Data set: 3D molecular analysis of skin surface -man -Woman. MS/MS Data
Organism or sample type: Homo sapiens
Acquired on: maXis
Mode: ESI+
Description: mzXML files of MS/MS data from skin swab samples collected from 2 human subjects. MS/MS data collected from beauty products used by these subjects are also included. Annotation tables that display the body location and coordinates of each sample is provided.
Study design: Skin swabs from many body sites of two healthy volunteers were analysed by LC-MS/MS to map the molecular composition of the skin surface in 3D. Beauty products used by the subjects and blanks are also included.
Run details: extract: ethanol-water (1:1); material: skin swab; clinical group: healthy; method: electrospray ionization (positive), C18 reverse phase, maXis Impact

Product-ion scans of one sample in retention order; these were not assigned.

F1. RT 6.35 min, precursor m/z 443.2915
163.110 : 11, 195.126 : 34, 257.254 : 14, 275.258 : 18, 363.310 : 100, 364.311 : 39, 364.360 : 11, 367.147 : 11, 381.271 : 13, 440.375 : 14

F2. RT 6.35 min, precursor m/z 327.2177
105.068 : 100, 159.014 : 65, 166.072 : 67, 185.085 : 83, 195.038 : 76, 213.078 : 100, 272.134 : 63, 286.279 : 70, 304.292 : 74, 310.303 : 70

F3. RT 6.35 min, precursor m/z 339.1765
97.100 : 47, 124.997 : 39, 156.062 : 41, 246.223 : 34, 272.144 : 36, 278.749 : 39, 293.172 : 41, 313.215 : 51, 324.327 : 100, 337.111 : 43

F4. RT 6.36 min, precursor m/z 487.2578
129.940 : 52, 142.936 : 71, 239.170 : 50, 279.202 : 53, 365.145 : 79, 383.160 : 72, 441.202 : 50, 443.173 : 54, 444.204 : 54, 484.307 : 100

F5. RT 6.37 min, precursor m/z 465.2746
233.225 : 12, 234.177 : 12, 247.105 : 11, 265.206 : 11, 289.165 : 11, 385.291 : 100, 386.292 : 14, 406.177 : 13, 462.429 : 14, 463.292 : 16

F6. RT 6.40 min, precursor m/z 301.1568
117.071 : 87, 121.016 : 81, 221.159 : 98, 238.098 : 83, 245.082 : 81, 245.154 : 90, 257.124 : 100, 269.204 : 79, 284.296 : 77, 299.190 : 79

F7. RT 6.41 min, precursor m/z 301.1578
155.000 : 84, 172.115 : 92, 222.100 : 90, 241.021 : 73, 243.241 : 88, 245.078 : 96, 254.264 : 86, 259.241 : 100, 281.198 : 92, 293.183 : 86

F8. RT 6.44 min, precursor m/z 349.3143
107.850 : 56, 109.102 : 63, 117.086 : 58, 133.086 : 100, 160.134 : 67, 183.074 : 54, 195.128 : 72, 199.196 : 67, 255.175 : 58, 322.169 : 85

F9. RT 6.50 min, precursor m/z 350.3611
194.983 : 71, 195.122 : 63, 218.182 : 100, 227.054 : 78, 282.152 : 68, 289.179 : 53, 308.123 : 60, 308.283 : 50, 309.263 : 49, 348.259 : 56

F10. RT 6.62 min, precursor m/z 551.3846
140.094 : 60, 243.145 : 55, 269.031 : 57, 290.168 : 55, 303.155 : 60, 461.191 : 56, 483.118 : 55, 502.574 : 65, 549.306 : 73, 549.347 : 100

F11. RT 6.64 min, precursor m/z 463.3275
166.093 : 65, 179.041 : 63, 363.341 : 74, 379.161 : 100, 398.315 : 65, 407.000 : 65, 409.155 : 67, 424.767 : 66, 443.231 : 65, 461.285 : 90

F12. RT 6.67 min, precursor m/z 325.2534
95.083 : 66, 227.198 : 65, 241.073 : 63, 281.928 : 74, 285.249 : 72, 285.280 : 100, 297.210 : 93, 302.195 : 59, 309.273 : 82, 323.258 : 78

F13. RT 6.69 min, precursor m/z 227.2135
95.086 : 54, 107.083 : 66, 109.106 : 100, 135.116 : 54, 137.135 : 53, 149.132 : 51, 154.136 : 59, 173.116 : 55, 189.035 : 52, 208.107 : 58

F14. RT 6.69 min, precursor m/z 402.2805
283.263 : 62, 295.227 : 46, 318.201 : 46, 341.271 : 46, 363.195 : 46, 363.876 : 55, 364.198 : 58, 391.767 : 76, 399.310 : 100, 400.313 : 64

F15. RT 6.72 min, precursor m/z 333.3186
145.015 : 82, 151.090 : 76, 226.910 : 76, 247.076 : 83, 265.102 : 69, 271.265 : 96, 276.200 : 69, 297.189 : 65, 315.279 : 100, 317.002 : 87

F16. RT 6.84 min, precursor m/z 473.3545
271.196 : 76, 316.174 : 64, 346.152 : 68, 399.054 : 81, 426.241 : 76, 442.294 : 69, 455.338 : 65, 464.333 : 75, 471.213 : 92, 471.293 : 100

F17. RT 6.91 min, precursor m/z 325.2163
81.109 : 49, 133.101 : 59, 155.111 : 100, 157.008 : 52, 285.259 : 46, 286.282 : 39, 292.695 : 56, 306.253 : 64, 310.299 : 52, 323.280 : 87

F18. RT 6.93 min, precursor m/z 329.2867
121.102 : 38, 125.097 : 23, 149.132 : 23, 186.140 : 23, 206.114 : 25, 219.210 : 93, 220.209 : 45, 237.221 : 100, 311.257 : 72, 312.293 : 24

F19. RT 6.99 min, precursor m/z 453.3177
111.077 : 47, 114.092 : 43, 135.002 : 43, 165.168 : 44, 337.304 : 43, 390.203 : 49, 393.208 : 53, 400.785 : 53, 413.278 : 47, 451.312 : 100

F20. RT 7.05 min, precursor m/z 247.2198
94.943 : 53, 121.100 : 41, 133.103 : 100, 151.061 : 49, 163.116 : 59, 191.057 : 48, 201.164 : 46, 229.199 : 88, 230.203 : 44, 245.238 : 64

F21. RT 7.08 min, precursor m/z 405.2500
111.083 : 8, 149.023 : 8, 165.176 : 9, 221.114 : 8, 270.171 : 9, 312.297 : 8, 313.278 : 9, 325.270 : 100, 326.272 : 23, 403.343 : 8

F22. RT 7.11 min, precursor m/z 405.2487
178.097 : 25, 229.215 : 27, 248.179 : 32, 268.157 : 26, 314.312 : 26, 325.270 : 100, 331.099 : 30, 360.709 : 25, 391.281 : 27, 403.274 : 64

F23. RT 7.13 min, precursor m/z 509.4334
133.085 : 63, 133.106 : 92, 174.081 : 73, 177.106 : 59, 237.095 : 59, 264.047 : 63, 271.265 : 100, 287.145 : 63, 327.209 : 70, 507.331 : 83

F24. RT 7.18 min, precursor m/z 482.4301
101.032 : 57, 109.098 : 62, 123.954 : 49, 177.108 : 62, 187.070 : 54, 447.806 : 58, 449.341 : 70, 465.377 : 100, 468.356 : 50, 477.283 : 54

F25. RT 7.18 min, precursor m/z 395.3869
161.137 : 43, 193.134 : 24, 196.138 : 26, 287.273 : 25, 299.245 : 25, 371.942 : 24, 376.210 : 28, 377.326 : 100, 378.332 : 60, 393.207 : 53

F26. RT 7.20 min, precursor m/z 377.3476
113.137 : 23, 121.132 : 25, 131.081 : 23, 133.085 : 39, 151.102 : 28, 195.126 : 100, 260.255 : 25, 271.268 : 23, 330.972 : 25, 375.111 : 27

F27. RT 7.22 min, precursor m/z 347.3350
75.920 : 94, 99.118 : 83, 133.103 : 100, 151.094 : 74, 180.001 : 96, 209.110 : 75, 262.043 : 92, 328.287 : 64, 328.904 : 64, 345.135 : 81

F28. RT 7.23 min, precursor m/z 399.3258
76.024 : 66, 115.086 : 100, 191.109 : 59, 227.066 : 78, 240.104 : 80, 270.318 : 57, 298.189 : 60, 310.359 : 73, 324.695 : 63, 397.267 : 84

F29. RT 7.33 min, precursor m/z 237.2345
116.020 : 56, 137.133 : 52, 140.156 : 51, 175.056 : 55, 189.972 : 49, 191.032 : 65, 214.876 : 57, 219.211 : 100, 220.210 : 51, 235.131 : 55

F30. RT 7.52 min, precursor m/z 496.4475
133.086 : 38, 135.002 : 32, 177.113 : 48, 207.112 : 37, 329.308 : 51, 456.272 : 30, 479.390 : 100, 480.398 : 80, 481.394 : 30, 494.350 : 38

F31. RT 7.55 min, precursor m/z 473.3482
109.106 : 31, 171.113 : 23, 191.145 : 22, 205.135 : 27, 267.242 : 21, 375.068 : 22, 456.178 : 25, 470.317 : 25, 471.297 : 39, 471.357 : 100

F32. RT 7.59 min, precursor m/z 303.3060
125.131 : 82, 181.130 : 88, 225.043 : 52, 259.230 : 77, 266.731 : 39, 287.222 : 9, 301.061 : 68, 301.124 : 100

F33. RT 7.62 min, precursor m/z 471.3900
168.107 : 60, 276.283 : 48, 329.136 : 50, 338.202 : 66, 395.481 : 49, 411.251 : 84, 468.297 : 59, 468.809 : 100, 469.310 : 76, 469.882 : 55

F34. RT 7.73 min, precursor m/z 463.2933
150.091 : 8, 170.094 : 10, 213.077 : 8, 249.196 : 11, 309.179 : 9, 336.177 : 9, 383.116 : 8, 383.313 : 100, 384.315 : 37, 460.318 : 10

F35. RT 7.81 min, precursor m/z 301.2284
110.106 : 15, 116.136 : 15, 137.133 : 14, 197.900 : 14, 225.226 : 14, 229.035 : 14, 245.122 : 14, 257.248 : 36, 258.249 : 100, 259.259 : 17

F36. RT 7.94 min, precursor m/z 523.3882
209.085 : 19, 211.097 : 17, 233.176 : 17, 342.751 : 25, 353.257 : 19, 442.076 : 17, 453.217 : 19, 465.466 : 20, 480.881 : 19, 521.344 : 100

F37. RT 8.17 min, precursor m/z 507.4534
133.087 : 79, 177.112 : 96, 195.120 : 28, 221.138 : 29, 283.177 : 100, 313.315 : 43, 357.341 : 21, 463.402 : 26, 504.384 : 21, 505.346 : 31

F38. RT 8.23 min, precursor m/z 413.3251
97.102 : 25, 147.117 : 26, 196.040 : 31, 227.913 : 32, 233.897 : 28, 319.915 : 26, 366.408 : 32, 396.420 : 60, 410.868 : 25, 411.307 : 100

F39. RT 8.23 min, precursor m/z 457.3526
203.111 : 100, 208.857 : 96, 212.120 : 100, 231.097 : 96, 262.194 : 95, 281.277 : 82, 326.235 : 82, 339.260 : 78, 437.348 : 85, 441.382 : 84

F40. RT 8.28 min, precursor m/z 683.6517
132.991 : 34, 142.051 : 31, 144.108 : 31, 303.148 : 35, 313.378 : 33, 353.036 : 33, 353.301 : 100, 354.303 : 53, 680.618 : 32, 681.411 : 38

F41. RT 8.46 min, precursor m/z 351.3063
111.117 : 58, 131.106 : 48, 142.125 : 46, 157.120 : 52, 237.217 : 49, 241.051 : 51, 295.302 : 47, 331.326 : 65, 349.185 : 100, 349.281 : 86

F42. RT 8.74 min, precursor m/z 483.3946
231.093 : 31, 341.263 : 78, 383.274 : 100, 384.277 : 45, 385.277 : 29, 465.354 : 52, 466.358 : 58, 480.339 : 32, 480.542 : 31, 481.358 : 41

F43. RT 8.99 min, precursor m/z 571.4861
214.168 : 35, 219.177 : 35, 233.231 : 38, 290.269 : 40, 328.308 : 35, 538.370 : 63, 538.876 : 100, 569.319 : 81, 569.375 : 50, 569.433 : 58

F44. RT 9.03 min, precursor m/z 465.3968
100.879 : 48, 260.961 : 60, 351.377 : 49, 357.755 : 50, 450.437 : 51, 463.181 : 100, 463.265 : 57, 463.282 : 97, 463.351 : 65, 463.771 : 58

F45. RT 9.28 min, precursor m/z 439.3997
116.995 : 39, 211.039 : 37, 291.974 : 42, 315.115 : 29, 371.291 : 61, 423.490 : 30, 432.520 : 31, 436.495 : 44, 437.388 : 100, 437.513 : 49

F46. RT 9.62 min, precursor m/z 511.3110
142.939 : 100, 309.003 : 26, 313.952 : 27, 327.195 : 24, 378.897 : 23, 394.902 : 29, 479.346 : 52, 507.896 : 28, 508.326 : 40, 508.378 : 35

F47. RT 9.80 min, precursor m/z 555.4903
292.954 : 39, 352.120 : 35, 509.121 : 35, 535.356 : 44, 541.252 : 39, 552.364 : 35, 552.399 : 51, 552.454 : 39, 552.884 : 39, 553.448 : 100

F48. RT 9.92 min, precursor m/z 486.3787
149.952 : 83, 226.952 : 100, 262.742 : 71, 281.898 : 57, 306.156 : 71, 331.254 : 85, 353.268 : 58, 375.207 : 57, 400.132 : 58, 483.367 : 62

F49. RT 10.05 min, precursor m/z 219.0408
110.075 : 34, 116.018 : 36, 134.972 : 34, 152.023 : 35, 190.073 : 42, 201.093 : 31, 207.035 : 33, 217.103 : 100, 219.042 : 32

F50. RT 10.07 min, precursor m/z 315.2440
158.939 : 87, 180.004 : 100, 181.966 : 26, 203.056 : 62, 235.134 : 55, 241.023 : 20, 273.274 : 70, 313.213 : 59

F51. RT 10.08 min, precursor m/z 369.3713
133.098 : 47, 135.115 : 50, 147.117 : 74, 153.950 : 47, 163.144 : 100, 165.169 : 59, 215.176 : 47, 245.224 : 69, 282.995 : 51, 322.968 : 56
